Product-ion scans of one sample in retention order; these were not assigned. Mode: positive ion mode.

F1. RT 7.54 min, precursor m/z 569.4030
568.4828 1
569.4027 100
569.8810 1

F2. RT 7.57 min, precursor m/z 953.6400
133.0880 1
215.1315 1
309.2781 1
311.2982 2
312.3007 1
669.3551 1
669.4050 1
949.6245 2
949.6978 2
950.5331 1
950.5796 1
950.6317 1
950.6988 2
951.6049 1
951.6589 1
951.6964 1
953.6403 100

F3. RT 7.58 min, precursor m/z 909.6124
133.0867 1
215.1292 1
227.2002 1
283.2709 1
309.2810 2
310.2834 1
311.2950 2
312.2980 1
625.3422 1
888.6408 1
905.5180 1
905.5765 1
905.6622 2
906.0634 1
906.6026 1
906.6998 1
907.5860 4
908.0883 1
909.6138 100

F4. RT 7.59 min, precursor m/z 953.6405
89.0618 1
133.0864 1
283.2623 1
309.2811 1
311.2944 2
312.2978 1
669.3672 1
949.5424 1
949.5988 1
949.6375 1
949.6725 1
950.5430 1
950.6865 1
951.0712 1
951.6022 1
951.6596 1
952.0939 1
953.6411 100

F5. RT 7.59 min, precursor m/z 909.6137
283.2654 1
309.2804 1
311.2976 2
312.3006 2
625.3402 1
888.6163 1
905.5891 1
905.6628 2
906.5533 1
906.5901 1
906.6592 1
907.0500 1
907.5351 1
907.5910 3
908.0842 1
909.6136 100

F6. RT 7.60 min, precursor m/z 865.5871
89.0631 1
133.0845 1
187.1326 1
215.1272 1
216.1295 1
229.1443 1
307.2665 1
309.2814 1
310.2858 1
311.2967 1
312.3027 1
374.2243 1
581.3207 1
582.3138 1
861.5338 1
861.6345 1
862.5449 2
862.6208 2
862.6768 1
863.0217 1
863.5605 5
864.0582 4
865.5863 100

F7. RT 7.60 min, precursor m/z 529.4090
89.0588 2
311.2963 2
526.3802 46
527.3854 18
529.4082 100

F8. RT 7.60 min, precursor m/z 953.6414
215.1285 1
227.2000 1
309.2794 2
311.2948 2
312.2994 2
483.3633 1
523.3643 1
524.3636 1
669.3668 1
932.6784 1
948.9021 1
949.5867 1
949.6862 2
950.0720 1
950.6147 1
950.6843 1
951.5870 1
951.6517 1
952.1027 1
953.6399 100

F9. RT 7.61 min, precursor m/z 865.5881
177.1143 1
215.1295 1
283.2629 1
309.2799 3
310.2844 1
311.3033 1
312.3005 1
581.3144 1
844.6085 1
861.5156 1
861.5550 1
861.6305 2
862.5439 2
862.6357 1
863.0221 1
863.5569 8
863.6314 1
864.0486 5
865.5885 100

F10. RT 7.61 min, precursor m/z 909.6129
133.0867 1
227.1231 1
309.2816 1
311.2922 2
312.2965 1
625.3472 1
905.6021 1
905.6543 1
906.5701 1
906.6218 1
907.0602 1
907.5234 1
907.5751 2
907.6221 2
908.0878 1
909.6135 100

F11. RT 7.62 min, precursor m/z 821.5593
177.1121 1
184.0745 1
215.1318 1
241.1387 1
244.0227 1
245.1372 1
283.2608 1
309.2788 3
310.2781 1
310.3056 1
311.2985 2
312.3003 1
313.3059 1
327.2104 1
537.2863 1
806.4941 1
815.5327 1
817.5375 2
817.6100 1
818.0203 1
818.5177 2
818.5666 1
818.6234 1
819.0244 1
819.2557 1
819.5250 13
820.0313 10
821.5591 100

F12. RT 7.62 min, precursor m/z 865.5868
133.0845 1
215.1336 1
227.1330 1
283.2686 1
309.2802 2
311.2945 1
312.3041 1
581.3062 2
844.5985 1
861.5441 1
861.6491 1
862.0223 1
862.0558 1
862.5386 1
862.6482 1
863.0430 1
863.5497 5
864.0481 3
865.5867 100

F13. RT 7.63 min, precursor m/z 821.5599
89.0602 1
137.0949 1
161.1306 1
184.0721 2
215.1381 1
239.1671 1
260.1376 1
277.2118 1
283.2615 2
307.2680 1
309.2797 4
310.2799 1
311.2920 2
312.2954 1
321.2424 1
537.2885 1
780.5175 1
800.5667 1
817.5259 1
817.6074 2
818.0488 2
818.5153 2
818.6158 1
819.0107 2
819.3602 1
819.5298 11
820.0250 10
821.5607 100

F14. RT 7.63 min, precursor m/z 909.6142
133.0895 1
183.0954 1
187.1568 1
239.1350 1
278.2208 1
283.2682 1
309.2762 2
310.2777 1
311.2937 2
312.3005 2
319.2230 1
323.2566 1
483.3750 1
626.3352 1
888.6091 1
905.5945 1
905.6514 1
906.0696 1
906.5507 1
906.6005 1
906.6605 1
907.5534 2
907.6025 2
907.6394 2
908.0693 2
909.6146 100

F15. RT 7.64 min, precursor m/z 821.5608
133.0869 1
199.1329 1
215.1280 1
283.2618 1
309.2824 2
310.2867 1
311.2963 1
537.2856 1
817.5481 1
817.9935 1
818.5284 2
818.6151 1
818.8577 1
819.0178 1
819.5284 13
820.0253 10
821.5599 100

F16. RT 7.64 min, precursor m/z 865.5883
199.1322 1
215.1290 2
309.2809 3
311.2896 2
312.2933 1
581.3184 2
582.3201 1
773.5093 1
861.5403 1
861.5818 1
861.6199 1
862.0253 1
862.5441 2
862.6427 1
863.0350 1
863.5530 5
864.0506 3
865.5874 100

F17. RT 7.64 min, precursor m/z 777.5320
133.0856 2
149.0951 1
151.1112 1
199.1343 2
201.1110 1
215.1268 2
239.1636 1
259.1581 1
271.1522 1
277.2084 1
283.2637 2
307.2644 1
309.2800 4
310.2799 2
311.2892 2
321.2451 1
324.2614 1
493.2605 1
773.4935 2
773.5396 1
773.9916 2
774.1335 1
774.4830 2
774.9624 1
775.0128 1
775.5007 17
775.9984 11
777.5337 100

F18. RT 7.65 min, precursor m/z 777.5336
133.0850 1
171.1049 1
199.1311 1
215.1293 2
283.2640 2
309.2824 6
310.2850 1
311.2974 1
312.3017 1
321.2450 1
493.2605 1
773.4832 3
773.5426 1
774.0324 1
774.4940 3
774.5433 2
774.9894 1
775.4991 21
776.0021 20
777.5338 100

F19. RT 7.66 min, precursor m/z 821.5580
89.0584 1
133.0851 2
135.1225 1
163.1128 1
177.1039 1
215.1281 2
283.2650 1
309.2786 3
311.2910 1
312.2999 2
323.2578 1
337.2504 1
537.2787 1
622.5554 1
669.3547 1
760.9573 1
817.4883 1
817.5494 3
818.4001 1
818.5063 2
818.5793 1
818.6351 1
819.0542 1
819.0854 1
819.4356 1
819.5277 7
820.0243 8
821.5605 100

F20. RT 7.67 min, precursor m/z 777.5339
89.0585 2
133.0853 1
173.1166 1
177.1121 1
184.0765 1
187.1293 1
189.1118 1
215.1283 2
251.1870 1
283.2624 3
309.2755 7
310.2859 1
311.2996 2
312.2983 1
325.2740 1
493.2580 1
525.2910 1
536.2473 1
675.5093 1
757.4244 1
773.4829 2
773.5307 2
774.4883 3
774.9810 1
775.5025 15
775.6151 1
776.0055 16
777.5343 100

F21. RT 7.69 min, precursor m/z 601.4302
81.0693 2
85.1020 2
89.0534 1
111.1164 2
133.0831 4
175.0960 2
177.1150 3
178.1200 2
189.1148 2
283.2618 2
284.2713 1
309.1885 1
309.2778 5
311.2957 16
312.2977 4
321.2360 1
321.2692 1
356.2540 2
364.7064 1
427.3772 1
439.3575 2
594.6409 1
594.8951 4
598.3963 16
598.9025 14
599.3633 3
599.4059 9
601.4286 100

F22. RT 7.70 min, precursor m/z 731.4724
89.0569 10
133.0882 15
199.1303 16
215.1263 16
227.2004 13
229.1487 6
239.1645 9
283.2594 12
309.2782 45
310.2796 10
311.2959 26
312.2992 7
469.3530 8
493.2616 7
713.9013 7
724.4997 7
727.4561 15
727.9384 14
727.9631 16
728.4455 21
728.4956 11
728.5604 8
728.5751 8
728.9636 18
729.4565 47
729.8007 9
729.9429 10
731.4812 100

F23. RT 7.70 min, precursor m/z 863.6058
89.0586 3
129.0562 3
133.0861 5
177.1080 3
215.1268 3
227.1997 3
241.1451 3
283.1694 3
283.2626 3
291.1960 4
309.2795 8
310.2834 4
311.2963 12
312.3013 5
731.4170 3
819.6083 3
859.5345 11
859.6049 4
859.6751 3
860.0324 14
860.5592 14
860.6613 11
861.0593 5
861.5500 12
861.6553 5
861.6932 4
862.0385 3
863.6052 100

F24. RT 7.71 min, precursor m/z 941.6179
89.0582 2
133.0578 1
227.2001 2
283.2619 1
309.2779 3
310.2824 2
311.2946 2
321.2381 1
399.3323 2
930.0541 2
934.5210 1
937.5645 1
937.6552 8
938.0828 2
938.6163 2
938.6749 3
939.5463 2
939.6630 32
940.1140 1
941.6177 100

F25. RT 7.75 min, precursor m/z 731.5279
87.0428 2
89.0570 2
133.0845 3
137.1267 2
141.0921 2
187.1347 3
199.1416 2
215.1263 7
216.1311 3
259.1530 2
271.1564 2
307.2728 2
309.2789 12
310.2873 4
311.2934 8
312.3017 5
323.2624 2
337.3153 2
632.4121 2
727.4594 4
727.9587 10
728.1038 2
728.4592 15
728.9852 4
729.4787 10
729.5369 3
729.9462 2
731.5275 100

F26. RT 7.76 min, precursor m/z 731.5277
89.0585 3
133.0867 4
143.0868 2
177.1135 2
187.1241 2
199.1360 2
209.1254 2
215.1277 10
216.1375 3
247.2428 2
253.1398 2
277.2017 2
283.2662 4
309.2805 12
310.2820 3
311.2958 11
312.2973 4
371.2234 2
689.4505 2
727.4504 6
727.9503 16
728.4570 12
728.5735 2
728.9438 4
729.4796 7
729.5541 2
729.9472 4
731.5272 100

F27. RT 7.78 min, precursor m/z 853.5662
309.2771 3
311.2918 7
849.5667 17
850.4713 2
850.5571 10
851.6048 55
853.5651 100

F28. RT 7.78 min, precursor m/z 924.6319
89.0616 1
133.0865 2
199.1323 2
227.1999 2
309.2817 2
311.2944 2
312.3017 1
639.3602 2
640.3564 1
920.5962 2
920.6835 2
921.0578 1
921.6132 5
922.0149 2
922.5466 1
924.6321 100

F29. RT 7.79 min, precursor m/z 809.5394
133.0886 3
184.0721 10
199.1333 3
309.2802 8
311.2984 8
805.5302 19
806.5339 12
807.5789 67
809.5391 100

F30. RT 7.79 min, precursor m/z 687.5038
109.1040 2
117.0932 4
135.1024 2
135.1152 2
175.1328 2
186.1324 2
199.1333 2
215.1304 5
216.1286 3
233.1761 2
244.1727 4
273.1885 2
283.2636 2
302.7209 2
309.2789 9
310.2840 2
311.2946 12
312.3022 5
321.2473 2
327.1945 2
563.3837 2
683.9232 9
684.4285 7
684.4883 2
685.4456 11
685.7643 2
685.8850 2
687.5021 100
